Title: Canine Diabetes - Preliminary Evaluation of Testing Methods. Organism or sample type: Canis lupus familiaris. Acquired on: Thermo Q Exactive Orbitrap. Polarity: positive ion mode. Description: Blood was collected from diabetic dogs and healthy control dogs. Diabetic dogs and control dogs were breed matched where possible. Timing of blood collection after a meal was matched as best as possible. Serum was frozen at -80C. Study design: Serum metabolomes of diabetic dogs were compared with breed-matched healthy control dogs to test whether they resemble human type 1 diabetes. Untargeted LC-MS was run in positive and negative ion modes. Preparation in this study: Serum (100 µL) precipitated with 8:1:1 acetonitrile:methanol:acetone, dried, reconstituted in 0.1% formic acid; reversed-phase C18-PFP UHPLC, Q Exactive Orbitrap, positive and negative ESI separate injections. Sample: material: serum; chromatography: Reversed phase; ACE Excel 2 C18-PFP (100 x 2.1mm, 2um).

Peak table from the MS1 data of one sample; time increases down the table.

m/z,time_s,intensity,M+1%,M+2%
129.0547,415,3.3e5,-,-
141.8066,415,2.4e5,34,-
100.0289,415,3.7e5,-,-
97.5144,415,3.2e5,-,-
92.5222,416,5.7e5,-,-
183.0989,416,1.9e5,-,-
89.5067,416,8.7e5,-,-
77.9985,416,1.7e5,-,-
91.5237,417,1.7e5,-,-
160.0753,417,7.6e5,12,-
165.0579,418,5.1e5,9,5
231.1333,418,2.8e5,11,-
261.1438,418,3.3e5,11,-
311.1228,418,1.7e5,27,-
160.0965,419,2.2e5,10,-
89.5067,419,8.7e5,-,-
99.0138,420,3.0e5,-,-
231.1697,420,2.1e5,13,-
263.0842,420,7.6e5,14,4
178.1222,421,4.7e5,-,-
171.1124,421,2.6e5,8,-
134.0444,421,2.1e5,-,-
183.0624,421,1.8e5,-,-
336.1068,422,3.7e5,19,-
312.1293,422,5.7e5,14,-
111.0436,422,2.5e5,-,-
134.0361,422,6.0e5,-,-
129.0547,422,3.3e5,-,-
248.1308,423,3.2e5,13,-
88.0232,423,2.8e5,-,-
239.1483,423,1.3e6,11,2
256.1747,423,9.1e5,11,-
284.2061,423,3.5e5,15,-
261.1302,424,1.2e6,12,-
136.0729,424,2.6e5,-,-
182.0806,424,2.2e5,-,-
223.1071,424,3.0e5,12,-
165.5414,425,3.6e5,13,-
145.0284,425,1.9e5,-,-
89.5067,425,8.6e5,-,-
244.1537,425,1.8e5,16,-
113.0596,425,6.8e5,6,-
126.0386,425,3.2e5,-,-
174.1121,425,3.9e5,8,-
160.0965,426,1.3e6,8,-
142.0861,426,2.4e5,-,-
140.5518,426,2.4e5,-,-
194.0784,427,5.7e5,8,-
172.0964,427,5.6e5,9,-
145.0350,427,1.3e6,-,-
160.0754,427,2.8e5,-,-
88.0232,427,2.8e5,-,-
247.1282,428,3.2e5,-,-
230.1383,428,1.8e5,-,-
91.0242,429,2.9e5,-,-
261.1437,429,3.8e5,14,-
158.0961,429,2.3e5,18,-
237.1227,430,4.8e5,13,-
167.0430,431,2.6e5,14,-
231.1698,431,6.6e5,10,-
130.0497,431,4.9e5,5,-
258.0764,431,3.0e5,11,-
178.5508,431,4.9e5,15,-
158.0376,431,4.8e5,11,-
106.0649,432,1.7e5,-,-
89.5067,432,9.6e5,-,-
133.0885,432,1.9e5,-,-
247.1280,432,1.7e5,-,-
190.1434,433,1.8e5,-,-
88.0232,433,2.5e5,-,-
185.1281,433,2.0e5,6,-
160.0753,433,3.1e5,10,-
203.0909,434,1.8e5,11,-
181.0831,434,3.3e5,8,-
141.0907,434,2.9e5,-,-
91.5237,434,1.7e5,-,-
173.0298,436,4.9e5,-,-
192.0685,436,3.5e5,10,-
83.5169,436,1.7e5,-,-
102.0607,436,1.7e5,-,-
77.9985,436,1.7e5,-,-
146.9801,437,2.2e5,-,-
82.0222,438,4.8e5,-,-
244.1537,438,3.7e5,12,-
102.0064,438,1.8e5,-,-
89.5067,438,1.0e6,-,-
127.0387,439,2.1e5,-,-
82.0221,439,3.9e5,-,-
83.5169,439,1.7e5,-,-
305.1562,439,7.0e5,13,-
283.1744,439,5.5e5,15,-
328.2320,439,1.9e5,-,-
88.0232,440,2.3e5,-,-
240.0319,440,3.2e5,14,-
223.0935,440,1.7e5,-,-
82.0221,440,4.2e5,-,-
253.1174,440,2.8e5,12,-
192.1378,441,5.7e5,13,-
160.0754,441,5.2e5,10,-
225.1092,441,1.9e5,11,-
232.1537,441,8.1e5,12,-
175.0474,441,6.9e5,11,-
153.0656,441,2.5e5,8,-
88.0232,441,2.0e5,-,-
295.0562,442,2.7e5,18,8
176.0703,444,2.9e5,11,-
265.1210,444,2.9e5,15,-
285.0897,444,5.0e5,12,-
258.1694,444,3.7e5,16,-
84.0637,444,2.5e5,-,-
280.1286,444,2.2e5,14,-
367.1491,444,2.2e5,19,-
295.0052,445,1.1e6,-,-
310.9773,445,2.1e5,-,-
74.0601,445,2.8e5,-,-
188.1276,445,2.3e5,-,-
253.9782,445,1.8e5,-,-
201.0331,445,1.1e6,18,-
82.0221,445,3.8e5,-,-
188.5054,445,2.4e5,25,-
192.0692,445,1.9e5,-,-
180.5194,445,1.0e6,20,-
285.1377,445,5.3e5,24,-
257.0585,445,3.8e5,15,-
218.9691,445,3.2e5,-,-
178.0172,446,1.7e5,-,-
336.0315,446,3.8e5,20,-
88.0232,446,2.6e5,-,-
113.0355,446,2.2e5,-,-
77.9985,446,1.8e5,-,-
184.0753,446,9.6e5,12,-
156.0807,446,3.1e5,-,-
128.0486,446,2.6e5,-,-
202.3870,446,2.4e5,-,-
95.0438,446,1.7e5,-,-
79.0178,446,7.7e5,-,-
279.0786,446,3.1e5,14,-
111.5407,446,7.3e5,-,-
314.1804,446,2.1e5,-,-
319.1352,446,1.7e5,-,-
103.0500,447,2.0e5,-,-
83.5169,447,1.8e5,-,-
82.0221,447,4.0e5,-,-
307.9770,447,2.9e5,15,-
231.1698,448,7.5e5,12,-
223.1070,448,4.5e5,12,-
136.1119,448,3.4e5,13,-
152.0360,448,9.6e5,14,-
140.5281,448,2.8e5,-,-
102.0069,448,1.8e5,-,-
92.5223,449,5.6e5,-,-
133.0839,449,2.6e5,-,-
317.0947,449,2.1e5,21,-
232.1174,449,2.1e5,-,-
83.5169,449,1.8e5,-,-
301.0846,449,2.3e5,13,-
94.0451,449,1.1e6,-,-
89.5067,449,1.0e6,-,-
82.0221,449,4.5e5,-,-
179.0677,449,2.3e5,-,-
109.5214,449,2.1e5,-,-
102.0607,449,2.0e5,-,-
130.5088,449,1.8e5,-,-
83.5169,450,1.7e5,-,-
102.0058,450,2.0e5,-,-
183.1126,451,2.4e5,-,-
103.0315,451,2.9e5,-,-
194.1747,451,2.4e5,-,-
344.2271,451,1.3e6,15,3
349.1825,451,3.5e5,16,-
327.2002,451,2.6e5,15,-
197.1281,451,2.1e5,11,-
82.5371,452,5.2e5,-,-
243.1823,452,2.7e5,35,-
117.0909,453,2.1e5,-,-
230.1493,453,1.7e5,-,-
83.5169,453,1.9e5,-,-
114.0913,453,4.5e5,10,-
166.1436,453,2.2e5,-,-
128.0489,454,7.7e5,10,-
82.0221,454,5.3e5,-,-
147.5310,454,3.4e5,-,-
156.5361,454,2.9e5,10,-
89.5067,454,1.1e6,-,-
73.0648,454,2.5e5,-,-
248.0039,454,1.8e5,-,-
230.0264,454,1.7e5,-,-
152.0358,454,1.8e5,-,-
224.0912,455,5.7e5,12,-
131.1065,455,2.6e5,-,-
147.0306,455,1.7e5,-,-
102.0067,455,1.9e5,-,-
171.9926,455,6.1e5,-,-
250.1101,455,4.7e5,11,-
156.0417,455,1.7e5,-,-
164.0372,455,4.2e5,-,-
165.0457,455,2.7e5,20,-
123.0488,455,2.4e5,-,-
183.1125,456,2.1e5,-,-
91.5237,456,1.7e5,-,-
169.0855,456,1.7e5,-,-
89.5066,457,1.1e6,-,-
261.1221,457,8.0e5,-,-
79.0178,457,7.6e5,-,-
232.1171,457,3.2e5,-,-
264.1410,457,2.2e5,-,-
295.1653,457,2.5e5,-,-
230.0973,457,1.3e6,19,-
205.4043,457,4.2e5,-,-
163.5542,457,2.1e5,-,-
147.0990,457,1.7e5,-,-
170.0602,457,6.2e5,-,-
190.0835,457,6.0e5,-,-
134.0929,457,3.6e5,-,-
225.1514,457,2.8e5,-,-
164.5610,457,1.9e5,-,-
74.0235,458,1.0e6,-,-
143.0723,458,9.1e5,10,-
115.0532,458,6.4e5,-,-
162.1097,458,5.6e5,-,-
447.1323,458,4.1e5,-,-
203.0824,458,3.5e5,-,-
249.0600,458,3.3e5,-,-
142.0649,458,2.9e5,-,-
360.2009,458,2.7e5,-,-
204.7857,458,2.6e5,-,-
119.0896,458,2.5e5,-,-
219.0753,458,2.3e5,-,-
75.0297,458,2.2e5,-,-
292.0674,458,2.1e5,-,-
289.0491,458,1.3e6,14,-
163.0520,458,1.1e6,-,-
221.0923,458,7.3e5,18,-
157.0758,458,3.8e5,-,-
108.5363,458,2.6e5,-,-
77.0381,458,2.6e5,-,-
158.0595,458,2.5e5,-,-
651.2214,458,2.3e5,39,-
305.0205,458,2.0e5,-,-
89.0379,458,2.0e5,-,-
243.0528,458,7.7e5,-,-
204.0902,458,4.9e5,-,-
142.5391,458,3.5e5,-,-
237.0863,458,2.9e5,-,-
206.0243,458,2.6e5,-,-
346.1545,458,1.9e5,-,-
224.0700,458,4.5e5,28,-
151.5442,458,5.6e5,-,-
175.0871,458,1.7e5,-,-
79.0178,459,7.8e5,-,-
88.0232,459,2.9e5,-,-
120.0443,459,9.6e5,9,-
217.0962,459,8.6e5,17,-
113.0354,459,3.4e5,-,-
314.0864,459,3.0e5,-,-
358.2058,459,2.5e5,-,-
83.5169,459,1.7e5,-,-
111.5407,459,9.4e5,-,-
215.1248,459,2.8e5,-,-
240.0316,459,2.8e5,-,-
82.5371,460,5.4e5,-,-
199.9871,460,6.4e5,-,-
196.0439,461,2.3e5,17,-
89.5067,461,1.1e6,-,-
124.0756,461,2.8e5,-,-
155.5282,461,2.3e5,18,-
162.0548,461,1.8e5,-,-
82.0221,461,4.8e5,-,-
144.0435,461,2.1e5,-,-
225.1227,461,5.6e5,11,-
226.1044,461,3.2e5,11,-
204.1225,461,2.3e5,-,-
264.1417,462,2.6e5,-,-
261.1226,462,1.2e6,17,-
393.2085,462,2.6e5,23,-
371.2267,462,1.9e5,20,-
388.2531,462,1.0e6,18,4
83.5169,462,2.0e5,-,-
243.1823,462,4.0e5,-,-
152.5336,463,2.2e5,-,-
82.0220,463,5.2e5,-,-
88.0233,463,1.9e5,-,-
89.5067,463,1.1e6,-,-
92.5223,463,5.8e5,-,-
235.1105,463,2.2e5,13,-
82.0221,464,4.7e5,-,-
165.5414,464,2.0e5,15,-
251.1020,464,1.2e6,14,-
186.0545,464,3.2e5,20,-
174.1121,464,3.0e5,9,-
111.1166,464,2.5e5,9,-
83.5169,464,1.9e5,-,-
295.1282,465,7.0e5,16,3
294.0998,465,2.4e5,14,-
98.9842,466,2.6e5,-,-
226.1044,466,2.8e5,-,-
82.0221,466,4.8e5,-,-
102.0065,467,2.2e5,-,-
83.5169,467,1.9e5,-,-
279.6855,468,2.8e5,37,-
214.0857,468,3.8e5,19,-
264.0683,468,2.4e5,16,-
158.0961,468,6.2e5,14,-
83.5169,469,1.8e5,-,-
130.1589,469,1.3e6,9,-
144.0806,469,9.5e5,11,4
82.0221,469,5.4e5,-,-
143.0729,469,2.1e5,-,-
232.0419,469,1.7e5,15,-
91.0242,470,2.8e5,-,-
127.0753,470,1.7e5,-,-
244.1538,470,2.0e5,16,-
432.2796,471,6.7e5,22,-
141.0438,471,2.3e5,-,-
437.2350,471,1.7e5,26,-
89.5067,471,1.3e6,-,-
82.0221,471,5.6e5,-,-
100.0289,471,3.3e5,-,-
83.5169,471,2.1e5,-,-
70.0125,471,1.2e6,-,-
97.9913,471,5.5e5,-,-
267.1197,471,2.4e5,18,-
130.5088,471,2.2e5,-,-
212.0734,471,1.8e5,14,-
169.0856,472,2.4e5,9,-
209.0780,472,2.5e5,11,-
204.0651,472,8.4e5,13,-
114.0913,472,2.3e5,-,-
160.0966,473,1.9e5,-,-
180.0698,473,1.3e6,16,-
168.5619,473,2.6e5,16,-
90.5067,473,1.7e5,-,-
89.5067,475,1.2e6,-,-
295.1645,475,2.0e5,19,-
232.0964,475,1.7e5,16,-
89.5067,476,1.2e6,-,-
216.1378,476,8.8e5,16,-
180.0650,476,6.0e5,9,-
105.0334,476,1.9e5,13,-
82.0221,476,5.4e5,-,-
83.5169,476,2.1e5,-,-
265.1176,477,1.0e6,16,-
172.5492,477,1.9e5,23,-
193.0625,477,2.0e5,19,-
79.0178,477,4.2e5,-,-
83.5169,477,2.1e5,-,-
192.1048,478,2.4e5,-,-
267.1198,478,2.3e5,16,-
250.1101,478,1.9e5,-,-
337.0885,478,2.0e5,14,-
263.1020,479,6.8e5,14,-
476.3059,479,4.8e5,22,-
176.0373,479,2.9e5,-,-
224.0404,479,2.1e5,-,-
144.0806,479,5.8e5,14,-
321.0896,479,1.1e6,18,4
377.1447,479,4.0e5,26,-
79.0178,479,4.0e5,-,-
90.5067,479,1.7e5,-,-
97.5144,480,3.4e5,-,-
136.1119,480,2.9e5,9,-
82.0221,480,5.1e5,-,-
274.1000,481,2.5e5,-,-
181.0855,481,2.5e5,-,-
267.1197,481,2.5e5,16,-
155.1175,481,3.6e5,11,-
275.1052,481,1.7e5,-,-
278.1380,482,3.0e5,15,-
228.1013,482,9.8e5,15,-
77.9985,482,1.7e5,-,-
128.1068,483,9.3e5,8,-
147.5596,483,6.2e5,-,-
168.0729,483,1.7e5,20,-
156.1016,483,4.8e5,8,-
132.1017,483,2.6e5,-,-
79.0178,483,3.9e5,-,-
149.0231,483,2.8e5,10,-
82.0221,484,5.4e5,-,-
232.0963,484,1.8e5,-,-
90.5066,484,1.7e5,-,-
89.5067,484,1.2e6,-,-
102.0076,484,2.3e5,-,-
227.0784,484,2.3e5,16,-
95.0438,484,2.2e5,-,-
83.5169,485,1.9e5,-,-
245.1853,485,8.0e5,12,-
140.5517,485,2.5e5,-,-
275.1381,485,1.8e5,19,-
269.1353,485,1.8e5,-,-
192.1047,485,1.7e5,15,-
160.0965,485,4.6e5,7,-
520.3323,486,2.4e5,32,-
79.0178,486,4.8e5,-,-
74.0232,486,1.8e5,-,-
90.5067,486,2.0e5,-,-
249.4936,486,2.0e5,-,-
146.0929,486,5.1e5,8,-
169.0518,486,3.0e5,14,-
316.2110,486,2.1e5,14,-
171.0914,486,6.8e5,12,-
